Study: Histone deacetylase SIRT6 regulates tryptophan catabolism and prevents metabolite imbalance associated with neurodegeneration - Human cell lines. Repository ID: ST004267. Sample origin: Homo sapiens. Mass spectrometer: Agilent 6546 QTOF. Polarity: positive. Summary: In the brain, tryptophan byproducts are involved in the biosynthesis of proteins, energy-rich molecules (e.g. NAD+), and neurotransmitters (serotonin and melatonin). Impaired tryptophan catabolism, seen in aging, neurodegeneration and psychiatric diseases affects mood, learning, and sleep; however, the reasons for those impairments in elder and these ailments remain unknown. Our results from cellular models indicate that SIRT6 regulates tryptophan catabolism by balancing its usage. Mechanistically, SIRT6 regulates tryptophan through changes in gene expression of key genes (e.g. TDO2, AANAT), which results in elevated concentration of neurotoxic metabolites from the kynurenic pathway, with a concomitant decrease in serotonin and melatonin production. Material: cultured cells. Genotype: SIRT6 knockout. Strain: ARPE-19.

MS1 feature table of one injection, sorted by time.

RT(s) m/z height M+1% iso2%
485 799.551 2.6e4 - -
485 934.999 2.4e4 - -
485 846.509 2.4e4 98 -
485 913.470 2.1e4 - -
485 239.089 2.1e4 - -
485 834.685 1.8e4 - -
486 196.094 9.6e4 - -
486 311.146 5.4e4 - -
486 997.562 5.2e4 - -
486 834.949 4.6e4 - -
486 861.053 4.3e4 - -
486 834.790 3.5e4 - -
486 799.621 2.5e4 - -
486 835.108 2.2e4 - -
486 997.804 2.1e4 - -
486 882.390 2.1e4 - -
486 951.855 2.0e4 - -
488 993.998 3.7e4 - -
488 932.587 2.6e4 - -
488 838.713 2.5e4 - -
488 872.618 2.4e4 - -
488 994.499 2.2e4 - -
488 997.751 2.1e4 - -
489 805.803 1.1e5 22 -
489 872.869 9.9e4 32 -
489 872.827 9.5e4 35 -
489 872.785 8.5e4 - -
489 748.317 7.4e4 - -
489 873.077 5.9e4 - -
489 997.371 5.9e4 37 -
489 872.701 5.5e4 - -
489 952.356 4.7e4 - -
489 997.612 4.5e4 55 -
489 805.610 4.4e4 - -
489 873.161 3.4e4 67 -
489 722.686 3.1e4 - -
489 997.704 2.6e4 - -
489 722.410 2.4e4 - -
489 998.508 2.2e4 - -
489 698.597 2.0e4 - -
490 805.841 1.1e5 20 -
490 952.219 7.0e4 - -
490 838.874 4.4e4 - -
490 911.692 3.6e4 - -
490 748.532 3.6e4 - -
490 838.314 2.8e4 - -
490 837.754 2.6e4 - -
490 873.993 2.3e4 - -
491 805.879 1.1e5 - -
491 775.996 1.0e5 - -
491 775.921 8.7e4 - -
491 805.957 8.5e4 - -
491 722.479 4.4e4 - -
491 722.548 4.2e4 - -
491 806.072 3.7e4 86 -
491 951.901 3.6e4 - -
491 748.174 3.2e4 - -
491 838.753 3.2e4 - -
491 838.793 3.0e4 - -
491 997.182 2.7e4 192 -
491 776.884 2.4e4 - -
491 953.264 2.1e4 - -
491 295.115 2.0e4 - -
491 952.492 2.0e4 100 -
491 874.743 2.0e4 - -
491 952.531 1.9e4 126 -
491 872.576 1.7e4 - -
493 838.074 1.1e5 - -
493 910.732 9.4e4 34 -
493 872.910 9.4e4 - -
493 776.106 8.6e4 - -
493 748.353 7.2e4 - -
493 952.037 6.5e4 38 -
493 997.421 5.5e4 44 -
493 910.993 5.5e4 31 -
493 748.461 5.4e4 - -
493 911.036 3.9e4 - -
493 873.701 3.3e4 - -
493 748.567 2.9e4 - -
493 910.513 2.7e4 - -
493 911.123 2.7e4 - -
493 748.139 2.6e4 66 -
493 698.463 2.4e4 - -
493 722.721 2.2e4 - -
493 698.497 2.1e4 - -
493 874.614 2.1e4 - -
493 806.149 2.1e4 92 -
493 911.166 2.0e4 - -
493 698.563 2.0e4 - -
493 722.755 2.0e4 - -
493 749.102 1.9e4 - -
494 837.994 1.2e5 26 -
494 910.776 1.0e5 - -
494 872.952 9.9e4 22 -
494 805.726 9.5e4 42 -
494 775.958 9.4e4 21 -
494 910.863 9.3e4 - -
494 805.918 9.2e4 - -
494 838.114 9.2e4 18 -
494 837.874 8.3e4 - -
494 952.175 8.3e4 34 19
494 910.906 7.8e4 31 -
494 838.155 7.7e4 - -
494 952.128 7.5e4 41 -
494 952.083 7.4e4 - -
494 748.282 7.1e4 - -
494 872.743 6.9e4 - -
494 748.246 6.7e4 - -
494 805.995 6.6e4 - -
494 748.425 5.8e4 - -
494 951.992 5.4e4 36 -
494 775.847 5.3e4 110 -
494 748.210 4.9e4 - -
494 997.322 4.6e4 34 -
494 348.237 4.5e4 - -
494 872.660 4.0e4 213 -
494 997.276 3.9e4 - -
494 722.652 3.7e4 - -
494 911.818 3.0e4 - -
494 776.810 2.7e4 - -
494 776.291 2.4e4 - -
494 775.773 2.3e4 - -
494 912.686 2.1e4 - -
494 698.430 1.8e4 - -
494 806.188 1.7e4 162 -
494 775.736 1.7e4 - -
495 838.034 1.2e5 20 -
495 837.954 1.2e5 30 -
495 776.033 1.1e5 - -
495 837.914 1.1e5 34 -
495 805.764 1.1e5 26 -
495 226.105 1.0e5 - -
495 776.069 9.2e4 - -
495 805.687 8.6e4 38 -
495 910.689 8.3e4 - -
495 873.035 7.8e4 - -
495 910.949 7.4e4 26 -
495 910.643 7.1e4 - -
495 952.265 6.8e4 - -
495 748.389 6.7e4 - -
495 838.195 6.5e4 - -
495 837.834 6.2e4 68 -
495 805.649 6.2e4 56 -
495 838.234 5.2e4 - -
495 997.468 5.2e4 39 -
495 776.218 4.7e4 - -
495 951.946 4.6e4 - -
495 722.583 4.5e4 - -
495 838.274 4.3e4 - -
495 873.784 4.2e4 - -
495 722.513 4.0e4 - -
495 748.496 4.0e4 - -
495 722.617 3.9e4 - -
495 911.080 3.5e4 - -
495 776.254 3.2e4 - -
495 997.231 3.0e4 - -
495 997.659 3.0e4 47 -
495 776.846 3.0e4 - -
495 806.110 2.9e4 131 -
495 805.571 2.7e4 - -
495 953.219 2.6e4 67 -
495 952.446 2.5e4 - -
495 997.675 2.4e4 - -
495 776.736 2.3e4 - -
495 998.516 2.3e4 - -
495 776.921 2.2e4 - -
495 839.713 2.0e4 - -
495 838.672 1.8e4 - -
495 807.494 1.7e4 - -
496 775.884 7.2e4 - -
496 910.602 5.2e4 43 35
496 806.034 4.9e4 57 -
496 873.119 4.7e4 - -
496 837.793 4.1e4 - -
496 722.444 3.3e4 - -
496 839.075 2.6e4 - -
496 953.308 2.1e4 - -
496 874.701 2.0e4 - -
496 874.659 1.9e4 - -
496 839.793 1.8e4 - -
496 807.378 1.8e4 - -
496 205.097 1.8e4 - -
498 910.819 9.1e4 - -
498 775.810 3.5e4 199 -
498 776.773 2.6e4 - -
498 281.135 1.9e4 - -
499 311.146 8.1e4 - -
499 186.112 4.5e4 - -
499 911.640 2.7e4 - -
499 323.146 2.2e4 - -
500 642.188 1.1e5 35 -
500 160.042 3.5e4 - -
500 307.114 2.9e4 - -
500 267.120 2.2e4 - -
500 722.375 1.8e4 - -
501 275.074 1.2e5 - -
501 253.092 6.8e4 - -
501 374.170 5.0e4 25 -
501 396.152 2.4e4 - -
501 194.117 2.0e4 - -
503 272.185 5.8e4 - -
503 394.196 4.4e4 - -
503 451.831 2.4e4 - -
503 101.071 1.9e4 - -
504 265.105 3.3e4 - -
504 857.570 1.8e4 - -
505 116.107 1.0e5 - -
505 204.105 6.4e4 - -
505 307.151 2.3e4 - -
505 125.986 2.3e4 - -
505 126.022 1.8e4 - -
506 273.167 9.5e4 - -
506 325.161 3.8e4 - -
506 257.247 2.4e4 - -
506 251.185 2.2e4 - -
508 481.174 7.6e4 - -
508 217.154 5.3e4 - -
509 183.086 2.1e4 - -
509 866.464 1.8e4 - -
509 151.035 1.8e4 - -
509 283.152 1.7e4 - -
510 515.168 8.3e4 30 -
510 868.238 3.9e4 112 -
510 868.075 3.7e4 107 -
510 873.166 1.9e4 - -
510 83.060 1.9e4 - -
510 102.055 1.8e4 - -
510 285.278 1.7e4 - -
511 208.096 1.2e5 - -
511 156.042 4.2e4 - -
513 138.054 3.4e4 - -
513 223.094 2.7e4 - -
513 104.107 2.1e4 - -
513 162.112 2.0e4 - -
514 172.042 6.7e4 - -
514 72.081 2.0e4 - -
515 339.100 8.5e4 - -
515 448.187 7.8e4 - -
515 229.141 4.8e4 - -
515 353.090 4.5e4 - -
516 238.107 1.6e5 - -
516 285.130 7.4e4 - -
516 430.200 3.6e4 - -
516 281.135 1.9e4 - -
516 887.703 1.9e4 - -
518 377.045 1.3e5 23 -
518 260.089 5.6e4 - -
518 399.026 5.5e4 - -
518 352.132 3.0e4 - -
518 393.018 2.9e4 - -
518 238.035 2.2e4 - -
518 789.214 1.7e4 - -
519 224.125 3.7e4 - -
519 241.104 3.0e4 - -
519 173.117 2.5e4 - -
519 751.134 1.9e4 - -
519 887.621 1.8e4 - -
520 354.162 1.5e5 - -
520 661.234 1.1e5 42 -
520 160.042 8.7e4 - -
520 355.157 5.3e4 - -
520 913.022 3.6e4 41 -
520 353.380 3.4e4 - -
520 457.015 2.3e4 - -
521 357.087 1.2e5 - -
521 362.253 9.8e4 19 -
521 210.112 4.1e4 - -
521 749.187 4.0e4 - -
521 373.061 3.8e4 - -
521 118.094 3.0e4 - -
521 216.548 2.3e4 - -
521 911.482 1.8e4 - -
521 269.136 1.8e4 - -
523 397.079 6.8e4 24 -
523 255.120 2.0e4 - -
523 771.170 1.9e4 - -
523 792.812 1.8e4 - -
523 409.219 1.7e4 - -
524 828.758 2.0e4 - -
524 911.533 2.0e4 - -
524 911.432 2.0e4 - -
525 193.083 5.1e4 - -
525 267.156 3.6e4 - -
525 171.101 3.4e4 - -
525 188.128 2.3e4 - -
525 868.175 1.8e4 - -
525 868.127 1.7e4 - -
525 253.104 1.7e4 - -
526 274.201 1.3e5 17 -
526 332.242 6.7e4 - -
526 792.769 1.9e4 - -
528 828.665 2.1e4 - -
528 932.823 2.0e4 - -
528 828.711 1.9e4 - -
529 985.972 3.3e4 122 -
529 863.102 2.7e4 - -
529 828.577 2.3e4 - -
530 299.109 7.8e4 - -
530 986.113 5.4e4 - -
530 986.163 5.0e4 - -
530 941.246 4.3e4 82 41
530 813.819 4.0e4 - -
530 832.717 3.8e4 - -
530 941.200 3.6e4 - -
530 941.564 3.5e4 - -
530 832.745 3.2e4 - -
530 941.610 3.0e4 123 -
530 813.918 2.7e4 - -
530 832.814 2.7e4 - -
530 863.060 2.7e4 - -
530 987.303 2.4e4 - -
530 795.859 2.4e4 - -
530 873.898 2.4e4 - -
530 863.144 2.4e4 - -
530 761.954 2.3e4 - -
530 967.697 2.3e4 - -
530 987.256 2.3e4 - -
530 813.948 2.3e4 - -
530 994.366 1.9e4 - -
530 994.272 1.7e4 - -
531 941.337 5.8e4 55 34
531 941.383 5.1e4 53 -
531 900.454 4.5e4 - -
531 900.322 3.5e4 - -
531 985.925 3.4e4 - -
531 895.141 3.4e4 - -
531 852.428 3.1e4 - -
531 778.465 3.1e4 - -
531 873.362 3.0e4 - -
531 895.112 2.8e4 - -
531 828.620 2.4e4 - -
531 967.671 2.4e4 - -
531 852.645 2.1e4 - -
531 895.214 2.1e4 - -
531 761.979 2.1e4 - -
531 862.852 2.0e4 - -
531 762.034 2.0e4 - -
531 795.908 1.9e4 - -
531 997.563 1.9e4 - -
531 852.991 1.9e4 - -
531 828.537 1.8e4 - -
531 873.656 1.7e4 - -
531 828.496 1.7e4 - -
533 486.135 7.2e4 - -
533 174.185 6.5e4 - -
533 941.291 5.3e4 - -
533 986.210 5.3e4 41 -
533 986.067 5.2e4 - -
533 941.428 5.2e4 - -
533 986.018 5.1e4 - -
533 941.473 4.8e4 - -
533 941.519 4.3e4 - -
533 832.761 3.4e4 - -
533 918.018 3.2e4 - -
533 918.042 3.1e4 - -
533 895.175 2.9e4 - -
533 778.515 2.7e4 - -
533 986.401 2.7e4 - -
533 942.175 2.6e4 - -
533 273.167 2.6e4 - -
533 862.893 2.5e4 56 -
533 994.465 2.4e4 - -
533 986.447 2.2e4 65 -
533 761.918 2.2e4 - -
533 852.685 2.1e4 - -
533 852.713 1.8e4 - -
533 987.351 1.8e4 - -
534 832.788 3.5e4 - -
534 795.749 3.2e4 - -
534 862.935 3.0e4 - -
534 862.977 3.0e4 - -
534 318.227 2.6e4 - -
534 873.411 2.6e4 - -
534 967.643 2.5e4 - -
534 450.226 2.5e4 - -
534 994.385 2.5e4 - -
534 873.702 2.0e4 - -
534 853.066 1.9e4 - -
535 239.089 9.9e4 - -
535 339.100 5.3e4 - -
535 873.306 3.4e4 44 -
535 832.672 3.3e4 - -
535 900.627 3.2e4 - -
535 778.451 2.8e4 - -
535 832.845 2.4e4 - -
535 217.105 2.3e4 - -
535 873.446 2.1e4 - -
535 941.109 1.9e4 - -
535 942.792 1.9e4 95 -
535 778.601 1.9e4 - -
535 900.236 1.9e4 - -
535 761.991 1.8e4 - -
535 863.227 1.7e4 - -
536 900.540 4.5e4 - -
536 900.584 4.0e4 - -
536 80.948 3.9e4 - -
536 900.366 3.4e4 - -
536 156.042 3.0e4 - -
536 918.121 3.0e4 - -
536 917.998 2.9e4 - -
